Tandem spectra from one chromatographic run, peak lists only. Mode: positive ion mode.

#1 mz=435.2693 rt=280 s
strong (>30%): 435.2719
medium (5-30%): 133.1002 164.0710 167.0699 180.0817 190.1353 230.0394 234.0719 244.1040 251.1193 252.1233 267.1239 267.1630 321.1678 331.1059 331.2109 334.1223 361.2385 381.1227 411.0838 433.2209 433.2321

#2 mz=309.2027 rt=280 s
strong (>30%): 77.9509 101.0593 110.1006 147.1181 151.1186 155.1033 164.1271 173.8703 193.1606 199.1396 205.0872 207.8671 209.0654 224.1071 231.0881 233.1532 288.1863 290.1798 290.2138 307.1580 307.1886 307.2296

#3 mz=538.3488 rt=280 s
strong (>30%): 195.1018 225.1124 488.1385 501.0276 519.0108 535.2775 535.3254 536.3135
medium (5-30%): 211.1281 223.1220 241.1526 261.1145 301.2136 309.2073 310.1110 337.1451 341.1017 363.2310 419.1372 426.2162 477.2921 500.9964

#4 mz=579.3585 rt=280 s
strong (>30%): 109.0631 123.0473 123.0650 137.0580 155.0686 210.0508 251.1162 275.0607 277.0945 283.1471 293.0995 323.1790 338.0923 367.1992 370.2021 427.2893 465.2796 471.6795 481.3376 500.8628 577.3073 577.3455

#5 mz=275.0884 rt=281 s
strong (>30%): 273.1101 275.0877
medium (5-30%): 100.0853 105.0721 135.0407 145.1045 176.1162 183.0398 215.0913 238.0289 239.0279 255.1664 259.1400 265.1078 268.1530
weak (<5%): 136.1068

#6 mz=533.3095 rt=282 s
strong (>30%): 109.0818 155.0711 175.1139 215.0826 233.0742 305.0567 307.1585 349.2052 373.1299 447.2574 461.2770 504.1870 513.1107 513.6789 531.2704 533.3025
medium (5-30%): 116.8614 169.1008 419.1904 438.0992 459.2786 526.2913

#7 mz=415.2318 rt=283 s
strong (>30%): 415.2307
medium (5-30%): 97.0993 147.0797 155.1902 171.0320 171.0991 181.0446 189.1104 191.0724 207.1820 211.0502 218.0938 227.1286 229.0807 245.1315 286.0349 305.3141 355.1666 359.0783 372.2118 397.2246 413.2589

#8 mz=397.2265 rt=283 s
strong (>30%): 117.0659 125.0959 153.0923 164.1527 183.0938 199.0556 203.0970 205.1558 223.0687 227.1298 235.1238 246.1235 253.8710 327.1416 339.1804 339.2244 343.2282 351.0936 353.1702 357.4395 395.2039 395.2335

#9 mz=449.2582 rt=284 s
strong (>30%): 171.1073 245.1456 333.1555 351.2166 373.1633 425.0216 447.2331 447.2722
medium (5-30%): 235.0780 251.0974 261.1035 262.1058 293.1713 331.0771 333.1918 345.0410 374.1071 381.2201 411.9522 433.2470 445.4199 447.1648

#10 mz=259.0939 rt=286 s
strong (>30%): 259.0960
medium (5-30%): 83.0159 118.0131 125.0980 161.0942 169.1292 169.8963 174.8822 198.9291 216.0410 219.8342 223.1369 225.1542 229.1348 236.0921 236.9185 237.1269 239.1079 243.1224 257.1095 257.2397
weak (<5%): 237.8815

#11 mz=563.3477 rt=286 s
strong (>30%): 169.0335 206.1575 209.0424 221.0606 257.1956 259.0983 303.1650 335.0863 337.2000 345.1555 361.1781 367.2555 399.2464 427.1331 447.1983 488.2221 489.2738 509.0879 541.8791 543.3952 544.2817 561.2488

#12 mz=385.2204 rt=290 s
strong (>30%): 129.0558 177.0975 224.0716 311.1285 329.1281 376.6870 383.1891 385.2170
medium (5-30%): 171.1022 223.0984 227.0458 235.0750 255.0775 270.8749 324.2572 339.1144 340.2002 349.2016 352.2431 369.2647 383.2202 383.4580

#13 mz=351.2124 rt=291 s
strong (>30%): 349.1934 349.2296 351.2160
medium (5-30%): 132.9305 149.0948 151.0233 167.9253 169.0853 177.1214 183.0345 195.1020 197.9731 207.1362 211.0936 215.0301 237.1577 242.1956 244.0576 250.0829 314.1797 333.2029 334.1627

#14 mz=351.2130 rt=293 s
strong (>30%): 351.2140
medium (5-30%): 144.8649 148.0806 178.8793 181.0580 197.1087 224.1341 239.1326 267.1534 277.1279 299.1999 300.3233 308.2669 314.2609 323.1471 331.1859 349.1235 349.1718 349.2063
weak (<5%): 286.0821

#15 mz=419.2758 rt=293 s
strong (>30%): 133.1049 227.1268 330.0784 402.2582 417.2319 419.2733
medium (5-30%): 128.9540 143.0858 213.1052 220.1443 231.1277 253.0820 261.1400 278.8834 313.1997 345.2111 383.2358 385.2216 398.2167 399.2540 403.2368 417.7167

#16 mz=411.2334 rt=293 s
strong (>30%): 151.1114 267.1014 269.1873 385.1943 395.6867 401.6876 411.2303
medium (5-30%): 115.0611 139.0177 231.2094 233.0895 249.1427 285.1537 296.3492 309.1971 311.1144 320.2128 329.1497 366.9240 393.6623 409.1974 409.2512

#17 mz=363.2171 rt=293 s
strong (>30%): 133.0613 167.0637 175.0797 195.0992 205.0760 209.1116 223.0984 233.1169 250.1113 251.0880 267.0851 269.0240 302.9781 312.8546 316.1761 342.1781 347.1775 357.6766 359.2668 361.1699 361.2113 363.2165

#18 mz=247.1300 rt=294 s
strong (>30%): 170.0754 177.0551 237.1209 245.0996 247.1277
medium (5-30%): 107.0830 132.9580 135.0570 171.0996 202.0347 210.1404 228.0876 230.1120 245.0598

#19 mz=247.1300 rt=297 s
strong (>30%): 247.1301
medium (5-30%): 77.9790 111.0991 132.1056 135.0523 142.0709 180.0924 189.0911 203.0600 215.0854 232.1575 235.9056 243.8678 245.1127

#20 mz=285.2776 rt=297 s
strong (>30%): 80.0453 113.0926 167.1446 169.1939 238.8986 239.0956 251.2109 255.7135 259.0567 267.1533 269.2132 274.1669 283.1640 285.2782
medium (5-30%): 127.1140 191.8462 212.1764 225.1333 243.2342 247.2143 249.1551 271.1926

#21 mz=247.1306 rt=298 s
strong (>30%): 247.1317
medium (5-30%): 101.0614 105.0680 111.1390 132.9936 133.0774 135.0498 136.0520 146.9855 147.1207 167.1807 175.1060 189.0091 193.1220 215.0943 217.1160 221.9997 228.0846 245.1221 245.2031

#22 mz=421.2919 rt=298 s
strong (>30%): 421.2912
medium (5-30%): 149.1409 176.0792 179.1349 186.0003 208.0825 215.1526 220.9482 223.1578 266.9420 267.1339 285.0797 293.0929 307.6660 321.1822 361.1139 402.3220 404.0324 405.1694 406.2037 412.8373 418.2619

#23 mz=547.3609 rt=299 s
strong (>30%): 119.0033 125.0960 137.0651 231.1427 323.1864 337.1140 359.1687 373.1799 381.2007 383.1111 383.2098 400.0855 407.1992 417.2774 461.2856 472.0472 494.2348 495.2398 517.2895 529.3046 545.2942 545.3430

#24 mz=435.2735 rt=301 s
strong (>30%): 106.9904 133.0659 250.7695 287.1636 296.1094 320.1949 406.2719 433.2605 435.2717
medium (5-30%): 117.9959 185.1327 291.1539 305.1124 319.1878 321.2108 330.2085 350.8921 366.1465 377.2225 415.2024 417.2611 432.2243

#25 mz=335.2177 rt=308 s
strong (>30%): 335.2176
medium (5-30%): 120.0827 124.0828 143.9656 150.0611 202.1790 222.0888 224.0984 239.1726 241.1126 251.1227 259.1177 263.1670 265.9414 274.0682 279.3356 280.1046 293.1986 295.0897 333.1686 333.1960 333.2536

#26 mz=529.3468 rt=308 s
strong (>30%): 146.1037 149.0121 185.0135 247.1205 250.1553 261.1142 307.0066 311.1566 369.2609 379.2060 381.2085 392.2182 433.2305 437.3123 441.3129 450.6608 451.7092 463.2284 493.3327 494.3544 527.3132 529.3473

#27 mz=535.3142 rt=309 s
strong (>30%): 105.0741 349.1755 447.2659 488.2708 533.3027 535.3188
medium (5-30%): 98.9813 123.0474 151.0747 177.0465 179.0470 335.1840 348.1944 362.1965 375.2090 397.1609 398.2127 442.6519 483.3137 491.3321 504.1693 518.3066

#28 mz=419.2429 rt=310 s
strong (>30%): 417.2552 419.2413
medium (5-30%): 92.0308 125.0937 160.1233 181.0555 191.0726 211.0938 227.1359 233.1474 269.1907 275.1602 277.1182 302.1232 305.2066 319.1490 339.6940 347.2297 387.6987 395.2516 401.2372 417.1991

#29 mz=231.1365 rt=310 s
strong (>30%): 105.0742 107.9272 135.0523 138.0925 165.8530 168.0570 200.0623 229.1592
medium (5-30%): 118.0219

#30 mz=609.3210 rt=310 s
strong (>30%): 151.0748 165.0926 238.1028 270.1026 296.1919 337.1037 338.2063 352.1538 391.1472 423.4601 427.2735 439.2585 452.1116 454.2682 464.3819 483.7693 514.1487 547.3420 590.3179 607.3215 607.3563 607.4009

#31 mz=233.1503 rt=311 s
strong (>30%): 233.1514
medium (5-30%): 84.9091 96.9975 107.0708 127.8311 128.0517 142.1613 144.0637 158.9644 175.1431 179.0818 180.1034 200.0905 210.1204 214.1265 217.1662 231.1794
weak (<5%): 175.1089

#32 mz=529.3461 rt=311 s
strong (>30%): 323.8599 362.0076 529.3534
medium (5-30%): 161.0894 171.0816 186.0928 194.1664 209.1176 241.1191 261.0985 275.1966 290.7401 293.1667 295.2377 315.1828 337.0983 363.2242 422.7847 436.8842 441.1713 493.2847 511.2781

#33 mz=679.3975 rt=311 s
strong (>30%): 153.0900 187.1097 227.1210 266.1462 291.1849 293.2058 323.1904 336.2209 337.0873 337.1933 371.1800 373.1997 377.2324 421.2147 446.1895 461.1666 493.2935 544.8029 619.5605 676.3533 677.3120 679.3961

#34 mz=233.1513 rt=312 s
strong (>30%): 233.1527
medium (5-30%): 95.0859 114.8691 185.0055 186.0710 186.9979 194.0942 202.0773 208.0855 209.0686 210.0857 211.0416 211.9911 212.9931 214.0215 215.1995 223.0717 223.1074

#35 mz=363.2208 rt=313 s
strong (>30%): 109.0965 145.1023 201.0910 237.0750 246.9267 249.0392 251.9719 262.0447 267.1178 296.1130 296.1918 318.1754 333.1593 346.2067 347.1146 349.2538 361.1557 361.2019
medium (5-30%): 196.8239 249.1774 360.8154 361.2541

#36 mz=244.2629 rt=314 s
strong (>30%): 244.2624
medium (5-30%): 134.9646 135.0556 199.0697 205.1730 215.1061 222.2076 223.1164 227.0639 239.8751 242.1493 242.2236

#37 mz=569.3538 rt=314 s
strong (>30%): 112.9128 198.0404 226.9410 227.1569 231.0945 258.1096 261.1177 292.1875 319.1454 366.1354 381.2166 395.1685 429.0980 443.2386 468.1337 478.3605 486.1272 535.3160 536.3342 567.2931 569.3519
medium (5-30%): 394.2234

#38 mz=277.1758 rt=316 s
strong (>30%): 134.9529 174.0856 177.1293 191.0669 239.1849 243.7840 251.9560 260.2123 261.1465 262.2057 275.1599
medium (5-30%): 101.8593 191.1770

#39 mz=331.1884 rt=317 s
strong (>30%): 149.0561 159.8010 167.0417 179.0843 188.0799 211.1340 232.0272 233.1169 256.0225 259.1978 271.1370 280.2278 295.2196 309.1691 312.1982 315.1470 315.2389 318.1788 329.1345 329.1822 329.2400 331.1873

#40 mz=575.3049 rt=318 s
strong (>30%): 227.1308 387.1992 539.2853 557.2914 558.3019
medium (5-30%): 111.0823 171.1134 213.1119 258.0454 307.1495 335.2148 369.1745 391.2490 398.2229 401.2139 415.2287 415.2558 507.7236 539.3273 540.2937 573.3069 573.3306

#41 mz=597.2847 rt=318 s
strong (>30%): 597.2834
medium (5-30%): 82.8800 105.0313 107.0459 175.0786 197.1170 239.1540 245.0504 281.1213 299.1756 333.2026 349.2014 355.0951 369.1383 407.2352 471.4981 491.1378 497.2303 507.2887 533.3004 587.2311 588.2831

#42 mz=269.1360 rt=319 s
strong (>30%): 269.1345
medium (5-30%): 104.0504 119.0836 135.0014 157.1001 159.9720 211.1339 211.2004 223.2053 229.2149 233.1957 260.1437 267.1548
weak (<5%): 226.0899 252.2118 267.2183

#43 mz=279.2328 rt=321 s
strong (>30%): 277.1779
medium (5-30%): 126.0996 139.0741 153.0848 171.8267 183.0102 183.8674 221.1909 256.0638 256.1084 256.9245 261.1850 261.2204 261.9415 262.1412 277.1013 277.1311 277.2173 279.2357

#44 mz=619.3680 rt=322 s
strong (>30%): 151.0696 163.9766 174.9031 179.1054 208.2201 229.1377 249.7523 265.1530 266.0969 307.1598 388.2233 399.0667 415.2384 425.1895 446.2432 574.2806 583.3463 599.3553 601.3570 616.3728 617.2329 617.3645

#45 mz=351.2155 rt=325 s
strong (>30%): 196.9523 233.1047 269.1285 291.2025 294.0991 309.1691 331.3091 335.0364 349.1454 349.2314 351.2109
medium (5-30%): 96.9973 210.1087 294.8778 349.1909

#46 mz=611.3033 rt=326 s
strong (>30%): 611.3019
medium (5-30%): 110.9462 116.0926 125.0938 127.1120 135.0803 160.8824 198.0685 209.1291 251.1103 296.2605 313.1226 338.1076 341.0822 370.1568 393.1653 399.2743 453.5263 455.2403 504.1296 552.7758 609.4118

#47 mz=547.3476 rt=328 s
strong (>30%): 209.1147 227.1300 231.1551 245.1691 288.0889 304.9841 355.1669 359.2356 387.2445 388.2358 427.2366 491.5930 511.3449 514.2707 515.3229 528.8658 529.3237 530.3361 536.7724 545.2998 545.3499
medium (5-30%): 125.0960

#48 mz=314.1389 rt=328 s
strong (>30%): 125.0915 139.1470 149.0576 150.0613 174.2172 181.0957 209.1579 212.8498 213.0444 214.0188 224.7874 231.0492 245.0725 279.2228 295.2302 297.1999 297.2376 298.1958 299.2656 312.1864 314.1357
medium (5-30%): 134.1058

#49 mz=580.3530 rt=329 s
strong (>30%): 125.1027 129.0921 181.1252 247.1302 263.1512 265.1359 335.2189 349.2168 366.1317 381.1895 403.1373 405.2421 427.2407 461.2862 485.1800 505.2608 505.3369 545.3418 559.3370 567.2113 578.2839 578.3347

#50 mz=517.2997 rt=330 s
strong (>30%): 123.0386 162.0938 168.1111 227.1299 231.1762 241.0726 261.1048 265.1502 326.1418 333.2502 341.2254 343.1915 368.9820 391.2967 399.7077 439.2793 448.2264 481.3208 487.0229 497.2176 515.2504 515.3199

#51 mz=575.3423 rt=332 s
strong (>30%): 153.0880 171.1046 227.1280 245.1395 369.2288 387.2355 388.2354 415.2321 539.3132 557.3307
medium (5-30%): 203.1821 228.1302 293.2145 313.2032 384.2651 416.2306 455.2660 456.2595 540.3351 555.3640 558.3343 573.2737

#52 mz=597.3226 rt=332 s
strong (>30%): 597.3255
medium (5-30%): 133.1072 143.0976 185.9487 207.2049 212.0953 224.7424 241.2857 250.1427 275.0212 363.2274 397.2361 409.2581 416.1925 443.1461 451.2270 454.4459 583.3173 583.3744 584.5046 595.2973 595.3480

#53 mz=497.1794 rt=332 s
strong (>30%): 121.1012 145.1022 192.1386 199.0330 200.1015 210.1577 223.8898 227.0937 246.1546 264.1365 293.2020 318.1717 323.1864 337.2513 350.1878 387.2360 460.2858 462.0040 483.2742 488.7458 494.2525 495.2752

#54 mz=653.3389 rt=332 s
strong (>30%): 189.1240 243.0201 319.8104 323.2186 335.1711 355.2528 373.1107 386.3591 413.1285 422.1500 437.2248 442.3210 460.1833 481.1981 517.3121 569.3362 614.2997 621.2303 650.3609 650.7369 651.3626 653.3360

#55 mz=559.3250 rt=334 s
strong (>30%): 174.1407 227.1417 252.1392 272.2688 283.1540 286.1830 329.1894 335.1930 337.1921 353.1775 361.0798 372.2155 383.2201 403.2367 447.2153 541.3344 541.3628 544.3329 555.2532 556.2316 556.3511 557.2863

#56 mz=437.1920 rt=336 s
strong (>30%): 437.1929
medium (5-30%): 123.0828 173.0998 181.1171 182.8596 193.1194 227.1269 291.1949 300.1511 321.1540 337.2334 353.2072 372.0239 376.8844 383.1465 393.1494 399.2105 408.1744 408.7795 415.1785 423.2799 435.2756

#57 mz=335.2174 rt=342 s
strong (>30%): 335.2187
medium (5-30%): 89.9973 132.9926 159.1126 195.0994 205.1105 207.1021 213.2189 221.1054 223.1195 231.0553 235.0966 246.1019 250.0172 253.1488 259.2110 272.1050 272.9133 296.1647 300.1823 317.2072 333.2028

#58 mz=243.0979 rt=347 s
strong (>30%): 243.0946
medium (5-30%): 82.0360 82.0540 115.0803 127.9998 157.0703 159.0797 169.0542 179.0656 179.1775 186.9407 187.0768 207.1333 223.1638 225.0887 225.1812 226.1111 228.9782 230.0789 236.8696 241.1034 241.1343

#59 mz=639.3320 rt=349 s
strong (>30%): 639.3337
medium (5-30%): 78.8780 125.0981 137.0978 169.1034 222.1451 244.1073 268.0748 281.1815 299.1482 322.0532 365.1494 399.2380 417.2368 437.1955 558.7104 560.2546 594.4107 602.3564 604.3804 632.8327 637.2780

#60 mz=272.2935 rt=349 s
strong (>30%): 109.0631 141.0881 182.9914 183.1233 191.0201 211.1630 218.2202 235.2123 238.8680 253.1263 253.2308 270.1874 272.2924
medium (5-30%): 205.1387 230.1120 233.1290 246.0141

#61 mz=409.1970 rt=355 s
strong (>30%): 409.2008
medium (5-30%): 123.0408 137.0582 157.0130 159.0823 209.1232 231.0098 267.1308 273.9398 277.2174 289.1775 292.9023 318.2855 336.1997 341.2351 342.0714 346.8662 391.2781 404.2408 407.1914 407.2556 407.2998

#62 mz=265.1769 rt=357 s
strong (>30%): 157.1127 171.0970 207.7840 243.0604 249.1489 263.1273 263.1928 265.1781
medium (5-30%): 181.1276 188.1427 244.8510 247.1580 263.1702

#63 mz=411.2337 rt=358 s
strong (>30%): 411.2357
medium (5-30%): 122.1042 165.0796 210.1518 264.0717 277.1244 285.0023 301.1757 306.1248 308.8785 316.9550 333.3915 334.6866 349.1791 359.1195 359.2553 364.2104 365.6895 366.4130 399.9898 404.7127 409.2561

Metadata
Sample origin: Homo sapiens
Mass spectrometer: maXis
Sample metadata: material: skin swab
Data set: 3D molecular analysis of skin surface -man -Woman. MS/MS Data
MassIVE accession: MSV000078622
